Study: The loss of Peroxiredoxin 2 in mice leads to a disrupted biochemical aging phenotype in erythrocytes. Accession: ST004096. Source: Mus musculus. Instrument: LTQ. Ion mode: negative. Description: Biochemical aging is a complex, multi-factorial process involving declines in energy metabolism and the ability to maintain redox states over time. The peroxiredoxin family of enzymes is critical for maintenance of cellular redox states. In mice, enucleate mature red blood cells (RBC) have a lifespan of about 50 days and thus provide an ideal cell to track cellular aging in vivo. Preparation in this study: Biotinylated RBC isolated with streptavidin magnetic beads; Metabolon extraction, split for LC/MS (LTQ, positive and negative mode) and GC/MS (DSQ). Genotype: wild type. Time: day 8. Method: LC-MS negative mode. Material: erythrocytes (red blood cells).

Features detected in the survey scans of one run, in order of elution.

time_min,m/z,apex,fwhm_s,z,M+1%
6.06,180.1,6.5e3,10,-,-
6.06,262.3,6.4e3,3,-,-
6.06,788.6,4.9e3,4,-,-
6.06,678.8,4.8e3,6,-,-
6.06,176.2,3.9e3,14,-,-
6.06,598.0,3.2e3,4,-,-
6.06,451.1,3.1e3,6,-,-
6.07,395.5,1.1e4,5,-,-
6.07,452.2,7.4e3,3,1,43
6.07,638.8,6.2e3,3,-,-
6.07,857.5,6.0e3,3,-,-
6.07,786.5,5.4e3,6,-,-
6.07,889.5,4.5e3,7,-,-
6.07,753.5,4.2e3,7,-,-
6.07,411.5,4.1e3,6,-,-
6.07,412.3,3.3e3,4,-,-
6.07,338.6,3.3e3,6,-,-
6.07,725.7,2.9e3,6,-,-
6.07,455.3,2.8e3,3,-,-
6.07,378.3,2.6e3,10,-,-
6.07,493.4,1.8e3,3,-,-
6.08,637.0,9.9e3,7,-,-
6.08,662.3,9.9e3,4,-,-
6.08,212.2,8.3e3,6,-,-
6.08,174.1,8.3e3,6,-,-
6.08,242.8,8.0e3,5,-,-
6.08,907.4,6.6e3,3,-,-
6.08,178.2,6.4e3,21,-,-
6.08,231.1,5.8e3,7,-,-
6.08,209.2,5.7e3,5,-,-
6.08,840.8,3.3e3,4,-,-
6.08,593.6,2.9e3,2,-,-
6.08,240.1,2.7e3,6,-,-
6.08,669.6,2.7e3,3,-,-
6.08,684.6,2.4e3,3,-,-
6.08,557.4,2.2e3,7,-,-
6.08,434.4,2.1e3,3,-,-
6.08,187.2,1.1e4,32,-,-
6.08,561.6,9.9e3,9,-,-
6.08,596.2,9.1e3,3,-,-
6.08,639.6,7.0e3,8,-,-
6.08,723.8,6.7e3,4,-,-
6.08,177.1,6.0e3,8,-,-
6.08,803.5,5.2e3,5,-,-
6.08,732.6,5.2e3,4,-,-
6.08,329.8,5.1e3,3,-,-
6.08,353.7,5.1e3,4,-,-
6.08,267.3,5.0e3,2,-,-
6.08,695.8,4.6e3,6,-,-
6.08,713.6,4.4e3,4,-,-
6.08,429.4,4.3e3,5,-,-
6.08,463.1,3.7e3,4,-,-
6.08,425.5,2.9e3,6,-,-
6.08,896.1,2.5e3,2,-,-
6.09,352.7,1.2e4,5,-,-
6.09,243.1,1.0e4,5,-,-
6.09,806.4,9.6e3,3,-,-
6.09,691.7,8.3e3,3,-,-
6.09,353.3,7.8e3,13,-,-
6.09,819.5,7.5e3,6,-,-
6.09,636.0,6.6e3,5,-,-
6.09,690.6,6.0e3,7,-,-
6.09,849.3,5.6e3,13,-,-
6.09,818.4,4.6e3,10,-,-
6.09,824.4,4.5e3,6,-,-
6.09,498.4,4.4e3,2,-,-
6.09,841.9,4.4e3,6,-,-
6.09,787.5,4.0e3,9,-,-
6.09,479.3,3.9e3,8,-,-
6.09,704.8,3.6e3,11,-,-
6.09,715.8,3.5e3,3,-,-
6.09,707.9,3.4e3,4,-,-
6.09,945.5,2.9e3,6,-,-
6.09,932.8,2.8e3,5,-,-
6.09,260.1,2.5e3,8,-,-
6.09,641.4,2.4e3,8,-,-
6.09,467.6,1.9e3,3,-,-
6.10,651.6,9.0e3,9,-,-
6.10,689.7,6.7e3,5,-,-
6.10,708.4,6.1e3,3,-,-
6.10,707.3,5.3e3,6,-,-
6.10,731.0,5.1e3,3,-,-
6.10,380.3,4.1e3,3,-,-
6.10,594.9,3.9e3,5,-,-
6.10,805.4,3.6e3,3,-,-
6.10,142.3,3.4e3,9,-,-
6.10,258.4,3.4e3,6,-,-
6.10,892.4,3.2e3,4,-,-
6.10,292.5,3.1e3,6,-,-
6.10,608.1,2.5e3,2,-,-
6.10,500.6,2.0e3,2,-,-
6.11,519.5,9.9e3,8,-,-
6.11,326.5,5.7e3,5,-,-
6.11,210.1,5.1e3,20,-,-
6.11,504.6,4.1e3,8,-,-
6.11,310.5,3.8e3,3,-,-
6.11,466.6,3.7e3,4,-,-
6.11,626.3,3.5e3,7,-,-
6.11,204.1,3.2e3,7,-,-
6.11,681.1,3.1e3,6,-,-
6.11,433.3,2.5e3,8,-,-
6.11,457.2,2.5e3,3,-,-
6.11,696.6,2.3e3,9,-,-
6.11,719.6,1.2e4,17,-,-
6.11,663.7,9.3e3,9,-,-
6.11,721.5,7.5e3,6,-,-
6.11,407.7,6.4e3,3,-,-
6.11,364.3,5.8e3,11,-,-
6.11,902.7,5.6e3,7,-,-
6.11,126.1,4.4e3,11,-,-
6.11,412.9,4.3e3,3,-,-
6.11,265.2,4.2e3,9,-,-
6.11,566.6,4.1e3,5,-,-
6.11,202.2,3.2e3,14,-,-
6.11,854.0,3.1e3,4,-,-
6.11,733.5,3.0e3,8,-,-
6.11,610.2,2.3e3,5,-,-
6.11,499.2,1.8e3,3,-,-
6.12,677.7,7.1e3,6,-,-
6.12,399.1,6.6e3,8,-,-
6.12,223.1,5.7e3,4,-,-
6.12,676.8,4.4e3,3,-,-
6.12,170.2,4.3e3,25,-,-
6.12,535.6,4.3e3,7,-,-
6.12,221.2,4.0e3,7,-,-
6.12,361.2,3.7e3,6,-,-
6.12,681.5,3.1e3,9,-,-
6.12,247.2,3.0e3,3,-,-
6.12,413.4,3.0e3,9,-,-
6.12,156.2,2.8e3,12,-,-
6.12,651.9,1.2e4,7,-,-
6.12,637.5,1.1e4,8,-,-
6.12,329.2,9.8e3,6,-,-
6.12,381.4,9.3e3,6,-,-
6.12,264.3,9.1e3,8,-,-
6.12,689.2,7.6e3,3,-,-
6.12,872.3,7.1e3,7,-,-
6.12,714.4,5.8e3,6,-,-
6.12,822.1,5.1e3,6,-,-
6.12,624.6,4.1e3,7,-,-
6.12,706.1,3.8e3,6,-,-
6.12,323.2,3.7e3,6,-,-
6.12,654.8,3.7e3,3,-,-
6.12,203.2,3.6e3,9,-,-
6.12,611.0,3.5e3,4,-,-
6.12,315.4,3.3e3,4,-,-
6.12,535.2,3.1e3,5,-,-
6.12,908.5,3.0e3,3,-,-
6.12,366.2,2.9e3,3,-,-
6.12,437.7,1.8e3,3,-,-
6.13,167.1,9.4e3,37,-,-
6.13,773.5,8.1e3,9,-,-
6.13,481.5,7.2e3,6,-,-
6.13,720.7,6.7e3,10,-,-
6.13,206.2,6.3e3,5,-,-
6.13,694.7,5.1e3,3,-,-
6.13,400.2,3.7e3,5,-,-
6.13,878.6,3.7e3,6,-,-
6.13,266.3,2.6e3,9,-,-
6.13,427.2,2.5e3,4,-,-
6.14,392.7,8.2e3,16,-,-
6.14,864.0,5.2e3,4,-,-
6.14,376.4,4.5e3,7,-,-
6.14,291.3,3.8e3,9,-,-
6.14,371.9,3.8e3,5,-,-
6.14,750.4,3.5e3,5,-,-
6.14,508.2,3.2e3,7,-,-
6.14,668.8,2.3e3,4,-,-
6.15,373.0,1.2e4,10,-,-
6.15,709.0,7.8e3,11,-,-
6.15,232.2,6.2e3,7,-,-
6.15,682.9,5.2e3,5,-,-
6.15,678.1,4.5e3,7,-,-
6.15,360.4,3.9e3,6,-,-
6.15,700.7,3.7e3,5,-,-
6.15,823.1,3.7e3,4,-,-
6.15,930.5,3.6e3,3,1,62
6.15,623.8,3.4e3,6,-,-
6.15,608.7,3.4e3,7,-,-
6.15,412.6,3.4e3,3,-,-
6.15,752.6,3.3e3,12,-,-
6.15,426.1,3.1e3,3,-,-
6.15,903.0,2.8e3,6,-,-
6.15,391.4,2.4e3,5,-,-
6.15,455.3,1.6e3,4,-,-
6.15,298.4,1.1e4,3,-,-
6.15,888.1,6.9e3,3,1,49
6.15,839.9,5.8e3,7,-,-
6.15,374.6,5.4e3,11,-,-
6.15,242.3,5.1e3,5,-,-
6.15,216.4,3.9e3,7,-,-
6.15,296.4,3.9e3,9,-,-
6.15,382.5,3.8e3,3,-,-
6.15,553.6,3.8e3,4,-,-
6.15,795.7,3.8e3,4,-,-
6.15,607.0,3.4e3,11,-,-
6.15,605.5,2.9e3,4,-,-
6.16,692.1,8.9e3,6,-,-
6.16,664.6,8.7e3,8,-,-
6.16,505.5,8.5e3,8,-,-
